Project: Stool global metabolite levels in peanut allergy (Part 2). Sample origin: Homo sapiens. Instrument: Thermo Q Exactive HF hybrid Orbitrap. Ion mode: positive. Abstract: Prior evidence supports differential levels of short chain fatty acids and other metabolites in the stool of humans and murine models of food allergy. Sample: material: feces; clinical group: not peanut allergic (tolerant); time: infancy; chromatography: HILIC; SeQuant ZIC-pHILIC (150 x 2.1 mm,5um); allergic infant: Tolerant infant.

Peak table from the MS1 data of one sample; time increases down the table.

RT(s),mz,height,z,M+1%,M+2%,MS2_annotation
730,219.0978,1.6e6,1,6,-,
730,159.1494,1.5e6,-,-,-,
733,134.0814,3.4e6,1,2,-,
733,360.1508,1.2e6,-,-,-,
734,176.0607,1.3e6,1,7,8,
735,176.1444,9.0e5,1,10,-,
737,176.1031,3.0e8,1,7,-,
737,159.0765,5.6e7,1,5,-,
737,198.0850,1.7e7,1,3,-,
737,113.0713,4.9e6,1,2,-,
737,177.1003,2.2e6,1,6,-,
738,351.1983,2.9e6,1,7,-,C12H27N6O6+
740,197.0559,1.3e6,1,7,-,
741,360.1486,1.7e6,-,-,-,
741,176.1451,1.2e6,1,8,-,
741,176.0602,1.2e6,-,-,-,
745,132.1021,4.9e6,1,2,-,
747,173.1651,2.1e7,1,7,-,
748,246.1562,5.9e6,1,3,-,C9H20N5O3+
751,360.1500,5.7e6,1,4,2,
752,365.1043,9.8e5,1,9,-,
755,365.1063,8.6e5,1,10,-,
756,218.1501,9.3e6,1,4,-,C9H20N3O3+
756,139.0181,1.1e6,-,-,-,
757,168.0294,5.7e7,1,7,-,
757,244.1657,2.5e6,1,4,-,
757,185.0560,2.1e6,1,4,-,
757,190.0114,1.1e6,1,5,-,
758,134.0814,2.9e7,1,4,-,
758,192.0868,8.4e6,1,3,-,C7H14NO5+
761,207.1494,1.3e7,-,-,-,C12H19N2O+
761,116.0710,3.5e6,-,-,-,
761,98.0606,1.3e6,1,2,-,
763,148.0719,1.5e6,1,2,-,
766,170.1654,1.2e6,1,5,-,
766,208.1529,9.7e5,-,-,-,
770,244.1409,1.2e6,1,6,-,
771,180.0870,1.1e6,1,3,-,
780,262.1512,1.4e6,1,3,-,
784,135.1019,9.3e5,-,-,-,
